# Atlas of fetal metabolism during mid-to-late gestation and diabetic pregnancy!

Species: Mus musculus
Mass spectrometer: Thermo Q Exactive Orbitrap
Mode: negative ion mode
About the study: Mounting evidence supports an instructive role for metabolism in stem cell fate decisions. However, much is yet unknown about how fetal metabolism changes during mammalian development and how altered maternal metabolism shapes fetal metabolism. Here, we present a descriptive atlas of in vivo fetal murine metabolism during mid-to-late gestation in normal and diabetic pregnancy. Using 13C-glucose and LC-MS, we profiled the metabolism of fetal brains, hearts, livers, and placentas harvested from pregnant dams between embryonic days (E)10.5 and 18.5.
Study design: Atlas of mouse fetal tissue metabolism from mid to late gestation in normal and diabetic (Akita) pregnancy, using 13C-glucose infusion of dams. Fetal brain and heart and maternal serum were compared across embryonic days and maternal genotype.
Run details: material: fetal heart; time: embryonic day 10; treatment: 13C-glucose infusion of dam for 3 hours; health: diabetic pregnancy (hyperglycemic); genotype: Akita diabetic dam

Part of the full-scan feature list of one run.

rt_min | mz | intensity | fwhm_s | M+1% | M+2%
9.86 | 274.1404 | 1.1e5 | 20 | - | -
9.86 | 207.0037 | 9.4e4 | 60 | - | -
9.86 | 208.0241 | 8.9e4 | 20 | - | -
9.86 | 96.9794 | 7.8e4 | 20 | - | -
9.86 | 179.0087 | 7.6e4 | 37 | - | -
9.86 | 165.0292 | 6.7e4 | 20 | - | -
9.86 | 349.0532 | 6.5e4 | 26 | - | -
9.86 | 177.9803 | 5.5e4 | 23 | - | -
9.86 | 306.9964 | 4.7e4 | 27 | - | -
9.86 | 182.9288 | 3.6e4 | 103 | - | -
9.86 | 302.1462 | 3.0e4 | 17 | - | -
9.86 | 447.0300 | 2.7e4 | 23 | - | -
9.86 | 428.8443 | 2.4e4 | 33 | - | -
9.86 | 164.0340 | 2.2e4 | 23 | - | -
9.86 | 306.0017 | 2.0e4 | 13 | - | -
9.86 | 311.0613 | 2.0e4 | 13 | - | -
9.86 | 257.0197 | 1.8e4 | 20 | - | -
9.86 | 646.7850 | 1.6e4 | 30 | - | -
9.86 | 414.8575 | 1.3e4 | 27 | - | -
9.92 | 254.9126 | 1.9e5 | 43 | - | -
9.92 | 184.9845 | 1.7e5 | 20 | 16 | -
9.92 | 118.9972 | 1.4e5 | 23 | - | -
9.92 | 187.9945 | 8.9e4 | 20 | - | -
9.92 | 282.9619 | 5.2e4 | 20 | - | -
9.92 | 149.0077 | 5.1e4 | 27 | - | -
9.92 | 184.9668 | 3.9e4 | 43 | - | -
9.92 | 206.0198 | 3.7e4 | 50 | - | -
9.92 | 352.8893 | 3.6e4 | 47 | - | -
9.92 | 330.8696 | 3.6e4 | 51 | - | -
9.92 | 454.8373 | 3.3e4 | 40 | - | -
9.92 | 285.9720 | 2.7e4 | 13 | - | -
9.92 | 721.9456 | 2.4e4 | 50 | - | -
9.92 | 120.0189 | 2.3e4 | 13 | - | -
9.92 | 205.0345 | 1.6e4 | 24 | - | -
9.92 | 276.8945 | 1.5e4 | 13 | - | -
9.92 | 134.9241 | 1.4e4 | 34 | - | -
9.97 | 401.0594 | 5.0e5 | 17 | 14 | -
9.97 | 303.0826 | 4.9e5 | 17 | 12 | -
9.97 | 222.9987 | 1.1e5 | 24 | - | -
9.97 | 336.8864 | 1.1e5 | 34 | - | -
9.97 | 532.8407 | 1.0e5 | 50 | - | -
9.97 | 434.8631 | 9.2e4 | 44 | - | -
9.97 | 215.0551 | 8.8e4 | 20 | - | -
9.97 | 224.0190 | 7.7e4 | 23 | - | -
9.97 | 252.9513 | 6.7e4 | 17 | - | -
9.97 | 285.0722 | 6.3e4 | 17 | - | -
9.97 | 249.0145 | 4.7e4 | 44 | - | -
9.97 | 220.8988 | 3.8e4 | 34 | - | -
9.97 | 180.0038 | 3.7e4 | 23 | - | -
9.97 | 428.0151 | 3.4e4 | 30 | - | -
9.97 | 236.9019 | 3.0e4 | 50 | - | -
9.97 | 194.9163 | 3.0e4 | 13 | - | -
9.97 | 286.0126 | 2.9e4 | 30 | - | -
9.97 | 232.9015 | 2.8e4 | 47 | - | -
9.97 | 356.8607 | 2.7e4 | 30 | - | -
9.97 | 623.9688 | 2.6e4 | 50 | - | -
9.97 | 456.8451 | 2.5e4 | 20 | - | -
9.97 | 652.7990 | 2.5e4 | 33 | - | -
9.97 | 554.8228 | 2.2e4 | 33 | - | -
9.97 | 170.0081 | 1.9e4 | 17 | - | -
9.97 | 195.0501 | 1.9e4 | 135 | - | -
9.97 | 169.0241 | 1.5e4 | 23 | - | -
9.97 | 750.7733 | 1.4e4 | 13 | - | -
10.03 | 88.9865 | 4.3e5 | 10 | - | -
10.03 | 326.9797 | 3.3e5 | 17 | - | -
10.03 | 168.9800 | 2.7e5 | 21 | - | -
10.03 | 154.9737 | 2.1e5 | 17 | - | -
10.03 | 424.9569 | 9.3e4 | 13 | - | -
10.03 | 281.0695 | 9.1e4 | 17 | - | -
10.03 | 190.0346 | 9.0e4 | 17 | - | -
10.03 | 182.9354 | 9.0e4 | 101 | - | -
10.03 | 210.9907 | 8.6e4 | 21 | - | -
10.03 | 288.0831 | 7.8e4 | 21 | - | -
10.03 | 136.9607 | 7.6e4 | 93 | - | -
10.03 | 238.9096 | 5.8e4 | 27 | - | -
10.03 | 158.9427 | 5.2e4 | 27 | - | -
10.03 | 156.9804 | 4.1e4 | 13 | - | -
10.03 | 223.0237 | 4.0e4 | 21 | - | -
10.03 | 213.0142 | 3.7e4 | 34 | - | -
10.03 | 178.0134 | 3.5e4 | 24 | - | -
10.03 | 525.9921 | 3.4e4 | 40 | - | -
10.03 | 184.9321 | 3.1e4 | 207 | - | -
10.03 | 151.0368 | 3.1e4 | 13 | - | -
10.03 | 162.9853 | 2.8e4 | 13 | - | -
10.03 | 217.0345 | 2.4e4 | 34 | - | -
10.03 | 173.0442 | 2.2e4 | 13 | - | -
10.03 | 156.9475 | 2.2e4 | 23 | - | -
10.03 | 216.9153 | 2.1e4 | 23 | - | -
10.03 | 260.8917 | 2.1e4 | 20 | - | -
10.03 | 274.0098 | 2.0e4 | 34 | - | -
10.03 | 233.0296 | 1.9e4 | 24 | - | -
10.03 | 192.9184 | 1.8e4 | 13 | - | -
10.03 | 254.8748 | 1.8e4 | 21 | - | -
10.03 | 241.0017 | 1.8e4 | 17 | - | -
10.03 | 402.0099 | 1.6e4 | 17 | - | -
10.03 | 206.0457 | 1.3e4 | 17 | - | -
10.03 | 405.1272 | 1.3e4 | 17 | - | -
10.03 | 201.0758 | 1.2e4 | 13 | - | -
10.09 | 182.0084 | 3.5e5 | 24 | 7 | -
10.09 | 338.0656 | 1.9e5 | 17 | - | -
10.09 | 409.0070 | 1.0e5 | 17 | - | -
10.09 | 146.0445 | 9.5e4 | 17 | - | -
10.09 | 249.9986 | 7.4e4 | 24 | - | -
10.09 | 142.9795 | 6.7e4 | 37 | - | -
10.09 | 154.0132 | 5.6e4 | 20 | - | -
10.09 | 356.9680 | 5.3e4 | 17 | - | -
10.09 | 213.0029 | 5.0e4 | 24 | - | -
10.09 | 298.0454 | 4.7e4 | 20 | - | -
10.09 | 505.0758 | 4.5e4 | 14 | - | -
10.09 | 493.9991 | 3.4e4 | 20 | - | -
10.09 | 121.0029 | 3.2e4 | 14 | - | -
10.09 | 230.9629 | 3.2e4 | 20 | - | -
10.09 | 245.0660 | 2.1e4 | 30 | - | -
10.09 | 396.0224 | 2.1e4 | 14 | - | -
10.09 | 247.0816 | 2.0e4 | 24 | - | -
10.09 | 122.9661 | 1.9e4 | 13 | - | -
10.09 | 434.8514 | 1.5e4 | 31 | - | -
10.09 | 281.2673 | 1.3e4 | 81 | - | -
10.09 | 591.9751 | 1.2e4 | 17 | - | -
10.14 | 289.0672 | 2.8e5 | 17 | 10 | -
10.14 | 298.9625 | 2.4e5 | 20 | 8 | -
10.14 | 209.0292 | 2.1e5 | 27 | - | -
10.14 | 387.0441 | 1.2e5 | 14 | - | -
10.14 | 165.0392 | 9.4e4 | 27 | - | -
10.14 | 271.0566 | 6.0e4 | 17 | - | -
10.14 | 217.0707 | 5.3e4 | 24 | - | -
10.14 | 307.1504 | 4.7e4 | 30 | - | -
10.14 | 250.0212 | 2.0e4 | 20 | - | -
10.14 | 270.0613 | 1.8e4 | 14 | - | -
10.14 | 132.0474 | 1.4e4 | 181 | - | -
10.14 | 204.9977 | 1.4e4 | 47 | - | -
10.14 | 221.0810 | 1.2e4 | 20 | - | -
10.20 | 709.1190 | 3.3e5 | 17 | 27 | 13
10.20 | 633.1253 | 1.0e5 | 17 | 25 | -
10.20 | 731.1022 | 9.7e4 | 14 | - | -
10.20 | 807.0968 | 7.5e4 | 14 | 38 | -
10.20 | 182.9546 | 7.4e4 | 346 | - | -
10.20 | 99.9881 | 5.4e4 | 20 | - | -
10.20 | 328.9049 | 4.6e4 | 17 | - | -
10.20 | 88.9934 | 4.6e4 | 27 | - | -
10.20 | 905.0739 | 3.5e4 | 14 | - | -
10.20 | 306.0662 | 3.5e4 | 17 | - | -
10.20 | 230.9280 | 2.9e4 | 14 | - | -
10.20 | 219.0137 | 2.8e4 | 17 | - | -
10.20 | 144.0288 | 2.5e4 | 17 | - | -
10.20 | 137.0343 | 2.3e4 | 118 | - | -
10.20 | 198.9908 | 2.1e4 | 14 | - | -
10.20 | 113.0594 | 2.0e4 | 495 | - | -
10.20 | 206.0310 | 1.8e4 | 17 | - | -
10.20 | 228.0140 | 1.8e4 | 17 | - | -
10.20 | 124.0390 | 1.3e4 | 452 | - | -
10.26 | 200.9642 | 4.1e5 | 17 | - | -
10.26 | 156.0037 | 2.9e5 | 20 | - | -
10.26 | 208.9457 | 2.7e5 | 20 | - | -
10.26 | 88.9954 | 2.6e5 | 17 | - | -
10.26 | 110.9685 | 2.2e5 | 17 | - | -
10.26 | 306.9231 | 2.0e5 | 17 | - | -
10.26 | 112.0138 | 1.2e5 | 24 | - | -
10.26 | 112.9866 | 1.0e5 | 20 | - | -
10.26 | 181.0244 | 8.0e4 | 63 | - | -
10.26 | 210.9712 | 7.8e4 | 17 | - | -
10.26 | 198.0144 | 7.7e4 | 14 | - | -
10.26 | 88.9747 | 7.1e4 | 23 | - | -
10.26 | 829.0776 | 6.4e4 | 14 | - | -
10.26 | 154.0244 | 5.8e4 | 17 | - | -
10.26 | 228.9202 | 5.5e4 | 20 | - | -
10.26 | 254.9809 | 4.1e4 | 24 | - | -
10.26 | 927.0536 | 3.3e4 | 14 | - | -
10.26 | 404.8998 | 2.8e4 | 14 | - | -
10.26 | 308.8992 | 2.7e4 | 14 | - | -
10.26 | 253.9813 | 2.4e4 | 17 | - | -
10.26 | 322.8879 | 1.8e4 | 14 | - | -
10.26 | 121.0428 | 1.5e4 | 191 | - | -
10.31 | 220.9385 | 1.1e5 | 17 | - | -
10.31 | 300.0752 | 1.1e5 | 17 | - | -
10.31 | 201.1347 | 8.1e4 | 27 | - | -
10.31 | 588.0735 | 7.5e4 | 20 | 28 | -
10.31 | 178.9820 | 4.7e4 | 17 | - | -
10.31 | 202.9404 | 4.3e4 | 13 | - | -
10.31 | 128.9665 | 3.4e4 | 13 | - | -
10.31 | 288.9490 | 3.3e4 | 13 | - | -
10.31 | 144.9442 | 3.0e4 | 13 | - | -
10.31 | 224.9105 | 2.2e4 | 23 | - | -
10.31 | 281.0508 | 2.2e4 | 13 | - | -
10.31 | 220.1461 | 2.2e4 | 509 | - | -
10.31 | 275.0877 | 2.1e4 | 13 | - | -
10.31 | 155.0701 | 1.2e4 | 295 | - | -
10.37 | 88.9770 | 2.7e5 | 20 | - | -
10.37 | 208.9364 | 2.6e5 | 17 | - | -
10.37 | 298.9529 | 1.7e5 | 17 | - | -
10.37 | 314.8953 | 1.7e5 | 13 | - | -
10.37 | 88.9638 | 1.0e5 | 20 | - | -
10.37 | 610.1111 | 5.6e4 | 17 | - | -
10.37 | 328.8953 | 3.7e4 | 13 | - | -
10.37 | 186.9548 | 3.5e4 | 23 | - | -
10.37 | 214.9681 | 3.0e4 | 20 | - | -
10.37 | 304.5522 | 2.5e4 | 17 | - | -
10.37 | 186.9367 | 2.5e4 | 13 | - | -
10.37 | 150.9870 | 2.4e4 | 23 | - | -
10.37 | 99.0070 | 2.3e4 | 40 | - | -
10.37 | 163.0753 | 1.3e4 | 201 | - | -
10.42 | 88.9774 | 1.8e5 | 17 | - | -
10.42 | 88.9961 | 1.6e5 | 17 | - | -
10.42 | 89.0094 | 6.7e4 | 13 | - | -
10.42 | 238.9331 | 5.6e4 | 13 | - | -
10.42 | 261.0721 | 4.8e4 | 17 | - | -
10.42 | 298.0264 | 3.4e4 | 20 | - | -
10.42 | 276.9875 | 2.5e4 | 16 | - | -
10.42 | 139.9686 | 2.4e4 | 17 | - | -
10.42 | 170.9920 | 2.1e4 | 20 | - | -
10.42 | 100.0211 | 1.8e4 | 492 | - | -
10.42 | 224.9982 | 1.4e4 | 95 | - | -
10.42 | 141.0543 | 1.1e4 | 16 | - | -
10.48 | 264.9419 | 1.9e5 | 23 | 14 | 11
10.48 | 194.9190 | 1.9e5 | 16 | - | -
10.48 | 166.9738 | 1.8e5 | 20 | 15 | -
10.48 | 194.8937 | 1.4e5 | 10 | - | -
10.48 | 96.9475 | 1.3e5 | 17 | - | -
10.48 | 267.9518 | 1.0e5 | 20 | - | -
10.48 | 169.9839 | 9.7e4 | 20 | - | -
10.48 | 194.9149 | 6.9e4 | 23 | - | -
10.48 | 434.8344 | 6.7e4 | 20 | - | -
10.48 | 198.0033 | 6.0e4 | 43 | - | -
10.48 | 201.0395 | 5.9e4 | 20 | - | -
10.48 | 194.9075 | 5.9e4 | 23 | - | -
10.48 | 96.9534 | 5.6e4 | 16 | - | -
10.48 | 258.9193 | 5.3e4 | 13 | - | -
10.48 | 194.9120 | 3.6e4 | 16 | - | -
10.48 | 176.9255 | 3.2e4 | 20 | - | -
10.48 | 292.9037 | 3.0e4 | 16 | - | -
10.48 | 138.9867 | 2.9e4 | 23 | - | -
10.48 | 526.7942 | 2.8e4 | 13 | - | -
10.48 | 228.2040 | 2.0e4 | 166 | - | -
10.48 | 131.0700 | 1.9e4 | 505 | - | -
10.48 | 534.7834 | 1.8e4 | 13 | - | -
10.48 | 233.0659 | 1.8e4 | 33 | - | -
10.48 | 309.0507 | 1.8e4 | 16 | - | -
10.48 | 136.9512 | 1.7e4 | 23 | - | -
10.48 | 395.0865 | 1.7e4 | 13 | - | -
10.48 | 145.0856 | 1.6e4 | 105 | - | -
10.48 | 253.0858 | 1.3e4 | 452 | - | -
10.48 | 180.0654 | 1.2e4 | 33 | - | -
10.48 | 185.0557 | 1.1e4 | 17 | - | -
10.54 | 195.9258 | 4.3e5 | 20 | - | -
10.54 | 336.8579 | 3.1e5 | 20 | - | -
10.54 | 406.0137 | 2.1e5 | 20 | 9 | 12
10.54 | 176.9157 | 1.8e5 | 20 | - | -
10.54 | 218.9041 | 1.7e5 | 20 | - | -
10.54 | 97.9580 | 1.6e5 | 20 | - | -
10.54 | 292.8943 | 1.3e5 | 13 | - | -
10.54 | 232.8825 | 1.2e5 | 23 | - | -
10.54 | 412.8518 | 1.2e5 | 20 | - | -
10.54 | 316.8715 | 1.1e5 | 20 | - | -
10.54 | 503.9807 | 1.1e5 | 13 | - | -
10.54 | 434.8234 | 1.0e5 | 13 | - | -
10.54 | 412.8408 | 9.0e4 | 13 | - | -
10.54 | 182.9716 | 8.7e4 | 449 | - | -
10.54 | 330.8409 | 8.4e4 | 16 | - | -
10.54 | 79.9556 | 8.3e4 | 26 | - | -
10.54 | 330.8502 | 7.0e4 | 20 | - | -
10.54 | 456.8054 | 6.1e4 | 16 | - | -
10.54 | 203.0549 | 5.5e4 | 23 | - | -
10.54 | 428.8166 | 5.2e4 | 13 | - | -
10.54 | 198.9263 | 3.9e4 | 16 | - | -
10.54 | 247.0565 | 3.7e4 | 16 | - | -
10.54 | 254.8935 | 3.6e4 | 16 | - | -
10.54 | 525.9612 | 3.5e4 | 13 | - | -
10.54 | 218.9123 | 3.4e4 | 23 | - | -
10.54 | 152.9162 | 3.4e4 | 29 | - | -
10.54 | 414.8381 | 3.3e4 | 16 | - | -
10.54 | 217.9079 | 3.0e4 | 23 | - | -
10.54 | 450.7989 | 2.9e4 | 13 | - | -
10.54 | 182.9742 | 2.8e4 | 274 | - | -
10.54 | 623.9355 | 2.8e4 | 13 | - | -
10.54 | 136.9386 | 2.8e4 | 23 | - | -
10.54 | 532.8109 | 2.8e4 | 16 | - | -
10.54 | 334.8692 | 2.4e4 | 23 | - | -
10.54 | 196.8844 | 2.3e4 | 26 | - | -
10.54 | 178.9114 | 2.2e4 | 13 | - | -
10.54 | 171.9093 | 2.2e4 | 16 | - | -
10.54 | 246.0611 | 2.1e4 | 16 | - | -
10.54 | 196.9530 | 1.9e4 | 13 | - | -
10.54 | 316.8607 | 1.9e4 | 13 | - | -
10.54 | 197.9215 | 1.9e4 | 20 | - | -
10.54 | 261.1490 | 1.8e4 | 197 | - | -
10.59 | 128.9955 | 3.5e5 | 967 | - | -
10.59 | 194.8980 | 2.1e5 | 20 | - | -
10.59 | 96.9552 | 1.2e5 | 20 | - | -
10.59 | 96.9332 | 9.1e4 | 23 | - | -
10.59 | 182.9374 | 9.0e4 | 26 | - | -
10.59 | 182.9907 | 8.9e4 | 275 | - | -
10.59 | 194.8537 | 8.4e4 | 20 | - | -
10.59 | 194.9625 | 5.8e4 | 20 | - | -
10.59 | 96.9646 | 5.7e4 | 13 | - | -
10.59 | 194.9525 | 4.4e4 | 16 | - | -
10.59 | 338.8534 | 4.3e4 | 20 | - | -
10.59 | 352.8320 | 4.0e4 | 23 | - | -
10.59 | 554.7825 | 3.5e4 | 13 | - | -
10.59 | 427.9952 | 3.1e4 | 23 | - | -
10.59 | 316.8806 | 3.1e4 | 23 | - | -
10.59 | 184.9342 | 2.6e4 | 53 | - | -
10.59 | 374.8521 | 1.9e4 | 13 | - | -
10.59 | 127.0387 | 1.6e4 | 217 | - | -
10.59 | 230.9854 | 1.6e4 | 478 | - | -
10.59 | 512.8119 | 1.6e4 | 16 | - | -
10.59 | 414.8486 | 1.4e4 | 26 | - | -
10.65 | 118.9406 | 2.4e5 | 33 | - | -
10.65 | 308.0472 | 1.7e5 | 33 | - | -
10.65 | 314.8855 | 1.5e5 | 30 | - | -
10.65 | 166.9973 | 1.1e5 | 20 | - | -
10.65 | 96.9493 | 9.4e4 | 13 | - | -
10.65 | 158.0082 | 9.0e4 | 20 | - | -
10.65 | 86.0233 | 6.6e4 | 20 | - | -
10.65 | 96.9834 | 6.0e4 | 26 | - | -
10.65 | 197.0082 | 5.2e4 | 26 | - | -
10.65 | 238.8905 | 3.2e4 | 23 | - | -
10.65 | 254.9902 | 2.6e4 | 13 | - | -
10.65 | 114.0182 | 2.1e4 | 87 | - | -
10.65 | 134.9146 | 1.9e4 | 23 | - | -
10.65 | 310.0429 | 1.6e4 | 20 | - | -
10.65 | 166.0649 | 1.5e4 | 465 | - | -
10.70 | 216.9177 | 3.0e5 | 23 | - | -
10.70 | 254.9031 | 9.3e4 | 33 | - | -
10.70 | 336.8673 | 8.4e4 | 16 | - | -
10.70 | 224.0191 | 7.2e4 | 23 | - | -
10.70 | 412.8612 | 2.7e4 | 13 | - | -
10.70 | 306.9970 | 2.3e4 | 30 | - | -
10.70 | 330.8599 | 2.1e4 | 29 | - | -
10.70 | 184.9511 | 2.0e4 | 33 | - | -
10.70 | 352.8414 | 2.0e4 | 20 | - | -
10.70 | 231.0500 | 1.8e4 | 37 | - | -
10.70 | 246.9610 | 1.5e4 | 489 | - | -
10.70 | 338.8624 | 1.3e4 | 20 | - | -
10.70 | 236.8922 | 1.2e4 | 20 | - | -
10.75 | 314.8951 | 2.1e5 | 20 | - | -
10.75 | 131.0336 | 1.5e5 | 20 | - | -
10.75 | 174.9362 | 1.3e5 | 16 | - | -
10.75 | 482.9600 | 8.9e4 | 30 | 21 | 17
10.75 | 336.8768 | 7.8e4 | 17 | - | -
10.75 | 238.9000 | 6.0e4 | 20 | - | -
10.75 | 180.0039 | 5.0e4 | 20 | - | -
10.75 | 158.9332 | 4.7e4 | 16 | - | -
10.75 | 412.8702 | 4.6e4 | 33 | - | -
10.75 | 288.9865 | 4.4e4 | 13 | - | -
10.75 | 292.9134 | 4.4e4 | 16 | - | -
10.75 | 272.9139 | 4.3e4 | 16 | - | -
10.75 | 354.0603 | 4.3e4 | 17 | - | -
10.75 | 183.0305 | 3.3e4 | 67 | - | -
10.75 | 442.0159 | 2.8e4 | 23 | - | -
10.75 | 234.0036 | 2.7e4 | 33 | - | -
10.75 | 196.9400 | 2.5e4 | 36 | - | -
10.75 | 406.0241 | 2.3e4 | 33 | - | -
10.75 | 254.8652 | 2.0e4 | 13 | - | -
10.75 | 428.0054 | 1.8e4 | 13 | - | -
10.75 | 183.9877 | 1.8e4 | 13 | - | -
10.75 | 504.9290 | 1.6e4 | 17 | - | -
10.81 | 136.0139 | 2.5e5 | 20 | 5 | -
10.81 | 176.0181 | 1.8e5 | 17 | - | -
10.81 | 155.0085 | 1.8e5 | 23 | 7 | -
10.81 | 181.0133 | 4.8e4 | 26 | - | -
10.81 | 434.8514 | 3.6e4 | 44 | - | -
10.81 | 86.0314 | 3.5e4 | 17 | - | -
10.81 | 604.0685 | 2.9e4 | 17 | - | -
10.81 | 96.9649 | 2.8e4 | 62 | - | -
10.81 | 358.8571 | 2.0e4 | 48 | - | -
10.81 | 182.0200 | 1.4e4 | 17 | - | -
10.86 | 198.9988 | 4.8e5 | 115 | 5 | -
10.86 | 130.0213 | 2.9e5 | 17 | - | -
10.86 | 189.0393 | 2.0e5 | 17 | 8 | -
10.86 | 111.0074 | 1.9e5 | 20 | - | -
10.86 | 85.0281 | 1.4e5 | 23 | - | -
10.86 | 131.0247 | 1.2e5 | 17 | - | -
10.86 | 177.0216 | 6.8e4 | 17 | - | -
10.86 | 112.0107 | 5.3e4 | 17 | - | -
10.86 | 132.0281 | 4.3e4 | 17 | - | -
10.86 | 458.0863 | 3.9e4 | 23 | - | -
10.86 | 237.0397 | 3.6e4 | 20 | - | -
10.86 | 260.0195 | 3.4e4 | 17 | - | -
10.86 | 143.0336 | 3.2e4 | 144 | - | -
10.86 | 125.0231 | 3.1e4 | 23 | - | -
10.86 | 267.0542 | 2.9e4 | 17 | - | -
10.86 | 113.0140 | 2.2e4 | 17 | - | -
10.86 | 607.0779 | 1.7e4 | 13 | - | -
10.86 | 155.0197 | 1.6e4 | 13 | - | -
10.86 | 124.0059 | 1.6e4 | 133 | - | -
10.86 | 485.9697 | 1.5e4 | 20 | - | -
10.86 | 241.0095 | 1.4e4 | 27 | - | -
10.86 | 128.0703 | 1.2e4 | 50 | - | -
10.86 | 213.0394 | 1.1e4 | 13 | - | -
10.92 | 187.0236 | 2.1e5 | 17 | - | -
10.92 | 292.9229 | 2.0e5 | 38 | - | -
10.92 | 154.9642 | 1.2e5 | 24 | - | -
10.92 | 219.0501 | 6.9e4 | 20 | - | -
10.92 | 136.9482 | 4.2e4 | 90 | - | -
10.92 | 194.0287 | 3.9e4 | 38 | - | -
10.92 | 262.0564 | 3.2e4 | 17 | - | -
10.92 | 297.0458 | 3.0e4 | 20 | - | -
10.92 | 238.0349 | 2.6e4 | 34 | - | -
10.92 | 330.8694 | 2.5e4 | 51 | - | -
10.92 | 238.0098 | 2.3e4 | 13 | - | -
